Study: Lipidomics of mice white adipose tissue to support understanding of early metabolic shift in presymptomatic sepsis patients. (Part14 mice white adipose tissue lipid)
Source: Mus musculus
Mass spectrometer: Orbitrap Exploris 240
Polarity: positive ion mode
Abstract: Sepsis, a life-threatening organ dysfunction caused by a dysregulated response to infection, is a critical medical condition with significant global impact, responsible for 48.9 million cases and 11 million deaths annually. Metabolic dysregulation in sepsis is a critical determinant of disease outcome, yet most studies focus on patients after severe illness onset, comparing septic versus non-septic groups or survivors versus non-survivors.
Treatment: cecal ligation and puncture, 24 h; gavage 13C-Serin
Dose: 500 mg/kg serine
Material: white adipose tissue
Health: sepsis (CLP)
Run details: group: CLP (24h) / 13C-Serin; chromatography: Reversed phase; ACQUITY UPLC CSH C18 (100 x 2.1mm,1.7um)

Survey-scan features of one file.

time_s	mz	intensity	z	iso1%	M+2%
732	988.235	4.2e5	1	45	14
732	782.570	2.9e5	-	-	-
732	579.439	2.7e5	-	-	-
732	1040.299	2.5e5	1	96	101
734	758.570	2.0e5	-	-	-
736	908.238	4.1e5	1	87	74
737	1048.201	2.1e5	1	47	-
738	1045.204	6.2e5	1	92	62
739	1100.266	2.6e5	1	107	106
740	1044.203	5.9e5	-	-	-
743	610.221	2.5e5	1	61	43
744	740.265	3.0e5	1	69	57
744	1136.253	1.9e5	1	67	43
746	650.536	4.0e5	1	42	-
746	678.567	2.0e5	1	43	-
747	706.598	2.0e5	1	47	16
753	612.556	1.1e6	1	48	12
753	719.439	1.9e5	1	41	-
754	568.502	2.1e5	-	-	-
754	641.591	1.8e5	-	-	-
755	651.451	3.8e5	1	38	-
756	1155.971	1.6e6	1	85	33
756	549.487	6.9e5	1	42	12
756	567.498	5.7e5	-	-	-
756	648.556	5.7e5	1	46	-
756	640.588	3.7e5	-	-	-
756	313.274	3.6e5	-	-	-
757	626.572	8.5e5	1	52	10
757	951.360	4.6e5	1	53	-
757	668.263	4.3e5	1	57	37
757	948.361	1.0e6	1	84	-
757	311.258	2.9e5	-	-	-
757	899.296	2.5e5	1	29	-
758	635.544	7.1e5	1	31	-
758	1045.205	3.6e5	-	-	-
758	1102.266	2.7e5	-	-	-
758	1047.202	1.8e5	-	-	-
759	728.559	2.2e6	-	-	-
759	934.335	4.5e5	1	83	64
759	933.323	3.7e5	-	-	-
759	653.512	2.9e5	-	-	-
759	1100.265	2.3e5	-	-	-
759	669.486	2.3e5	1	38	-
759	702.215	2.2e5	-	-	-
759	299.062	1.9e5	-	-	-
760	676.588	3.6e5	1	58	-
760	690.599	1.9e5	-	-	-
761	634.541	1.8e6	-	-	-
761	920.330	1.5e6	1	85	83
761	639.496	1.1e6	1	45	13
761	729.562	1.0e6	1	34	-
761	662.571	8.1e5	1	48	15
761	754.575	5.0e5	1	55	-
761	750.544	1.9e5	-	-	-
761	914.230	1.8e5	-	-	-
761	817.213	1.8e5	-	-	-
761	655.468	7.6e5	1	36	-
761	1101.266	2.5e5	-	-	-
761	355.070	2.0e5	-	-	-
762	810.599	8.8e5	1	46	12
762	833.651	3.1e5	1	45	-
762	824.652	2.3e5	-	-	-
762	751.547	1.9e5	-	-	-
763	785.653	1.6e6	1	53	16
763	913.232	2.5e5	-	-	-
765	758.570	4.3e5	-	-	-
765	964.301	3.9e5	-	-	-
765	908.239	1.7e6	1	82	76
765	965.302	3.9e5	1	94	65
765	872.569	1.9e5	-	-	-
767	691.528	1.4e6	1	51	-
767	707.501	1.0e6	-	-	-
767	714.603	9.5e5	1	52	-
769	728.620	4.0e5	1	64	-
771	693.534	2.1e5	-	-	-
772	742.196	2.5e5	-	-	-
773	1040.299	1.6e6	-	-	-
773	1043.299	9.6e5	1	57	24
773	716.615	2.0e5	-	-	-
773	743.194	1.9e5	-	-	-
774	689.590	6.0e5	-	-	-
774	741.195	3.8e5	-	-	-
775	819.279	3.2e5	1	78	42
775	681.485	1.9e6	1	41	-
775	666.514	1.4e6	1	26	-
775	703.606	3.8e5	-	-	-
775	1181.986	2.2e5	1	83	39
777	702.603	7.2e5	-	-	-
777	643.529	2.2e5	1	47	-
778	593.514	1.3e6	1	40	10
778	311.258	1.1e6	1	19	-
778	797.588	8.5e5	-	-	-
778	1258.018	4.1e5	1	82	36
778	610.605	2.3e5	-	-	-
778	570.528	1.9e5	1	42	-
780	796.585	1.7e6	-	-	-
780	667.606	4.6e5	-	-	-
782	528.411	1.9e5	-	-	-
783	592.530	2.8e5	-	-	-
784	566.551	8.5e5	1	43	-
784	548.540	4.2e5	1	54	-
785	588.532	2.4e5	1	41	-
785	770.567	2.1e5	-	-	-
786	1041.299	1.8e6	1	84	-
786	707.501	1.0e6	-	-	-
786	681.508	9.7e5	1	62	-
786	718.599	7.7e5	1	72	-
786	697.480	7.1e5	1	51	-
786	722.528	6.7e5	-	-	-
786	1026.283	5.8e5	1	81	77
786	635.544	3.2e5	-	-	-
786	848.516	2.8e5	-	-	-
786	1005.167	2.6e5	1	85	-
786	1195.221	2.5e5	-	-	-
786	440.358	2.3e5	-	-	-
786	762.560	2.0e5	-	-	-
786	704.582	2.1e6	1	41	12
786	714.603	1.7e6	1	51	-
786	708.510	1.7e6	1	42	-
786	1012.267	1.5e6	1	80	102
786	732.614	1.3e6	1	48	13
786	1100.266	9.4e5	1	104	77
786	728.619	5.6e5	1	65	-
786	1073.232	4.2e5	-	-	-
786	1072.232	3.0e5	-	-	-
786	801.585	2.9e5	-	-	-
786	969.208	2.8e5	-	-	-
786	739.549	2.4e5	-	-	-
786	836.615	2.3e5	-	-	-
786	778.580	1.9e5	-	-	-
786	533.280	1.9e5	-	-	-
787	989.238	6.2e5	-	-	-
787	650.536	4.7e5	-	-	-
787	761.809	3.9e5	-	-	-
787	1191.316	3.8e5	-	-	-
787	789.576	3.6e5	-	-	-
787	803.590	3.2e5	-	-	-
787	1190.315	3.1e5	-	-	-
788	910.238	5.0e5	-	-	-
788	723.533	4.8e5	-	-	-
788	785.653	1.7e6	1	57	-
788	730.576	1.2e6	1	56	-
788	683.483	1.0e6	-	-	-
788	340.293	6.0e5	-	-	-
789	677.466	2.4e6	1	38	-
789	550.556	6.8e5	-	-	-
790	1203.047	2.5e6	1	87	39
790	1269.975	1.5e6	1	82	-
790	360.363	1.0e6	-	-	-
790	510.523	6.0e5	-	-	-
790	712.587	1.7e6	-	-	-
790	654.547	1.4e6	1	37	-
790	331.284	1.3e6	-	-	-
790	245.226	1.2e6	-	-	-
790	786.601	1.0e6	-	-	-
790	706.484	9.6e5	-	-	-
790	1000.285	5.7e5	-	-	-
791	757.226	2.5e6	1	67	45
791	1223.977	1.2e6	-	-	-
791	624.556	8.9e5	-	-	-
792	784.576	1.0e6	-	-	-
792	299.062	1.4e6	-	-	-
792	285.010	1.0e6	-	-	-
793	738.549	1.3e6	-	-	-
793	355.070	2.4e6	-	-	-
793	968.211	2.1e6	-	-	-
793	1136.253	1.9e6	-	-	-
793	783.575	1.6e6	-	-	-
793	840.647	1.6e6	-	-	-
793	268.978	1.4e6	-	-	-
793	300.144	1.1e6	-	-	-
794	1135.255	1.6e6	-	-	-
795	1059.257	2.3e6	1	68	-
795	718.445	1.4e6	-	-	-
795	227.452	1.3e6	-	-	-
795	1196.219	2.1e6	1	55	-
795	1323.005	1.3e6	-	-	-
795	227.448	1.3e6	-	-	-
797	680.563	2.0e6	-	-	-
797	650.571	2.0e6	-	-	-
797	766.568	1.8e6	-	-	-
797	771.012	1.6e6	-	-	-
797	799.595	1.0e6	-	-	-
798	825.105	1.0e6	-	-	-
798	821.604	8.6e5	-	-	-
798	992.737	7.5e5	-	-	-
798	1299.340	6.6e5	-	-	-
798	771.469	5.4e5	-	-	-
798	482.405	3.8e5	-	-	-
799	660.555	1.2e6	1	47	-
799	759.561	1.0e6	-	-	-
799	821.480	1.0e6	-	-	-
799	774.250	8.8e5	-	-	-
799	1194.221	8.7e5	-	-	-
799	1132.369	7.9e5	-	-	-
799	793.695	7.8e5	-	-	-
799	850.625	6.0e5	-	-	-
799	832.235	5.7e5	-	-	-
799	845.621	4.5e5	-	-	-
799	828.733	4.5e5	-	-	-
799	939.099	4.5e5	-	-	-
799	1041.300	1.6e6	1	95	63
799	801.591	9.3e5	-	-	-
799	1234.018	6.7e5	-	-	-
799	806.481	6.7e5	-	-	-
799	754.779	5.8e5	-	-	-
799	801.475	5.8e5	-	-	-
799	809.596	5.7e5	3	96	-
799	769.348	4.9e5	-	-	-
799	761.226	4.5e5	-	-	-
799	855.878	3.9e5	-	-	-
800	819.604	9.8e5	-	-	-
800	665.513	7.6e5	-	-	-
800	1114.336	7.5e5	1	98	71
800	779.021	7.2e5	-	-	-
800	808.721	6.8e5	-	-	-
800	848.622	6.7e5	-	-	-
800	835.617	6.6e5	-	-	-
800	848.746	6.2e5	-	-	-
800	780.687	6.1e5	-	-	-
800	804.930	5.5e5	-	-	-
800	843.119	5.3e5	-	-	-
800	861.633	5.0e5	-	-	-
800	1113.333	5.0e5	-	-	-
800	813.852	4.8e5	-	-	-
801	831.695	9.5e5	1	49	-
801	807.929	7.3e5	3	88	-
801	798.367	5.8e5	-	-	-
801	846.626	5.5e5	-	-	-
801	756.560	5.4e5	-	-	-
801	927.688	5.2e5	-	-	-
801	696.651	5.1e5	-	-	-
801	855.629	4.9e5	-	-	-
801	816.154	4.9e5	-	-	-
801	854.005	4.7e5	-	-	-
801	753.559	4.3e5	-	-	-
801	1067.791	4.1e5	-	-	-
801	773.588	3.8e5	-	-	-
801	962.316	3.8e5	-	-	-
801	974.527	3.6e5	-	-	-
801	1140.342	3.5e5	-	-	-
801	962.715	3.4e5	-	-	-
801	1213.148	2.9e5	-	-	-
801	775.576	5.7e5	-	-	-
801	1212.896	5.5e5	-	-	-
801	973.925	5.3e5	-	-	-
801	803.371	4.6e5	-	-	-
801	832.497	4.5e5	-	-	-
801	1198.636	4.4e5	-	-	-
801	816.046	3.4e5	-	-	-
801	808.667	3.2e5	-	-	-
802	1286.049	1.5e6	1	77	34
802	793.588	7.4e5	-	-	-
802	645.546	7.1e5	-	-	-
802	834.117	5.5e5	2	130	-
802	848.507	4.8e5	-	-	-
802	817.938	4.3e5	-	-	-
802	962.517	3.7e5	-	-	-
802	724.536	3.3e5	-	-	-
802	864.637	3.3e5	-	-	-
802	203.081	3.1e5	-	-	-
802	908.547	2.6e5	-	-	-
803	717.543	1.5e6	1	42	-
803	714.600	1.0e6	1	48	-
803	740.617	6.8e5	-	-	-
803	718.635	6.3e5	-	-	-
803	644.597	5.8e5	-	-	-
803	985.732	5.5e5	-	-	-
803	985.531	5.0e5	-	-	-
803	733.517	5.0e5	-	-	-
803	997.342	4.4e5	-	-	-
803	293.247	4.3e5	-	-	-
803	997.142	4.0e5	-	-	-
803	1229.062	3.8e5	1	78	-
803	986.136	3.7e5	-	-	-
803	526.432	3.4e5	-	-	-
803	1256.181	3.3e5	-	-	-
803	468.389	2.5e5	-	-	-
803	691.528	1.9e6	1	41	-
803	908.239	1.6e6	1	89	69
803	605.585	1.3e6	1	43	-
803	1250.282	6.5e5	-	-	-
803	368.425	6.4e5	-	-	-
803	843.628	6.2e5	-	-	-
803	570.547	5.3e5	-	-	-
803	833.950	4.3e5	-	-	-
803	997.542	3.6e5	-	-	-
803	785.249	3.1e5	-	-	-
803	893.299	3.0e5	-	-	-
803	993.743	2.4e5	-	-	-
804	565.567	2.4e6	1	39	-
804	707.499	7.8e5	-	-	-
804	1008.748	5.6e5	-	-	-
804	610.625	4.9e5	1	44	-
804	1223.022	4.1e5	-	-	-
804	587.549	3.7e5	-	-	-
804	894.294	3.3e5	-	-	-
804	1242.171	3.2e5	-	-	-
804	791.583	3.2e5	-	-	-
804	794.594	3.1e5	-	-	-
804	915.678	2.2e5	-	-	-
805	638.656	2.2e6	1	44	10
805	619.471	1.1e6	1	47	-
805	640.588	5.8e5	-	-	-
805	825.610	5.0e5	-	-	-
805	1020.156	4.3e5	-	-	-
805	1198.218	4.2e5	-	-	-
805	1270.938	3.6e5	-	-	-
805	1009.159	3.3e5	-	-	-
805	1020.557	3.1e5	-	-	-
805	733.980	3.0e5	-	-	-
805	563.503	2.8e5	-	-	-
805	1032.367	2.7e5	-	-	-
805	1271.442	2.5e5	-	-	-
805	1256.929	2.4e5	-	-	-
805	853.137	2.0e5	-	-	-
805	1136.253	2.6e6	1	77	39
805	1190.315	2.0e6	1	106	104
805	829.680	1.9e6	1	50	-
805	758.222	9.9e5	1	69	57
805	1251.284	9.3e5	1	102	65
805	1086.250	7.7e5	1	92	83
805	1020.759	5.8e5	-	-	-
805	1051.153	4.4e5	1	63	-
805	648.556	4.3e5	-	-	-
805	1032.168	4.2e5	-	-	-
805	1043.776	4.0e5	-	-	-
805	1050.154	3.6e5	-	-	-
805	1043.976	3.4e5	-	-	-
805	850.257	3.4e5	-	-	-
805	1031.966	3.1e5	-	-	-
805	1165.284	2.7e5	-	-	-
805	882.656	2.7e5	-	-	-
805	1067.130	2.3e5	-	-	-
805	258.098	2.1e5	-	-	-
806	1072.234	9.4e5	1	105	-
806	1248.033	4.0e5	1	80	-
806	1162.284	3.9e5	1	98	-
806	646.548	3.9e5	-	-	-
806	1300.210	3.8e5	-	-	-
806	1055.585	2.8e5	-	-	-
806	1055.182	2.5e5	-	-	-
806	734.123	2.4e5	-	-	-
806	1314.971	2.4e5	-	-	-
806	1065.131	2.1e5	-	-	-
807	780.591	2.4e6	1	47	-
807	804.593	1.1e6	1	46	-
807	744.206	9.1e5	1	63	52
807	1312.065	4.8e5	1	82	-
807	821.651	4.6e5	-	-	-
807	1254.279	4.3e5	-	-	-
807	1043.575	3.6e5	-	-	-
807	892.165	2.9e5	-	-	-
807	1329.231	2.5e5	-	-	-
807	662.498	2.0e5	-	-	-
807	924.270	1.6e6	1	85	69
807	1055.384	3.8e5	-	-	-
807	882.324	3.6e5	-	-	-
807	1078.400	3.6e5	-	-	-
807	1066.793	3.5e5	-	-	-
807	600.520	3.3e5	-	-	-
807	537.535	3.1e5	-	-	-
807	872.650	2.6e5	-	-	-
807	1055.785	2.4e5	-	-	-
807	1066.591	2.3e5	-	-	-
807	1285.448	2.2e5	-	-	-
807	840.648	2.1e5	-	-	-
807	1329.483	2.0e5	-	-	-
808	644.562	1.7e6	1	33	-
808	666.604	1.1e6	1	55	-
808	627.537	1.0e6	1	44	-
808	1274.049	5.4e5	1	87	-
808	901.840	3.6e5	-	-	-
808	1078.800	3.4e5	-	-	-
808	1090.204	3.1e5	-	-	-
808	1067.192	3.0e5	-	-	-
808	784.016	2.6e5	-	-	-
808	970.297	2.4e5	-	-	-
808	783.873	2.2e5	-	-	-
808	1314.722	2.2e5	-	-	-
808	902.004	2.1e5	-	-	-
808	1223.328	2.0e5	1	113	-
808	1343.993	1.9e5	-	-	-
808	464.374	1.9e5	-	-	-
808	223.064	1.8e5	-	-	-
808	649.517	1.5e6	1	49	-
808	652.588	1.1e6	1	48	-
808	626.564	7.2e5	-	-	-
808	665.492	6.8e5	1	39	-
808	1236.035	4.6e5	1	75	-
808	589.519	4.1e5	-	-	-
808	866.664	3.5e5	-	-	-
808	672.594	3.2e5	-	-	-
808	607.530	3.2e5	-	-	-
808	1066.992	3.1e5	-	-	-
808	647.491	3.1e5	-	-	-
808	1090.408	3.0e5	-	-	-
808	1078.600	2.9e5	-	-	-
808	1101.416	2.5e5	-	-	-
808	556.442	2.0e5	-	-	-
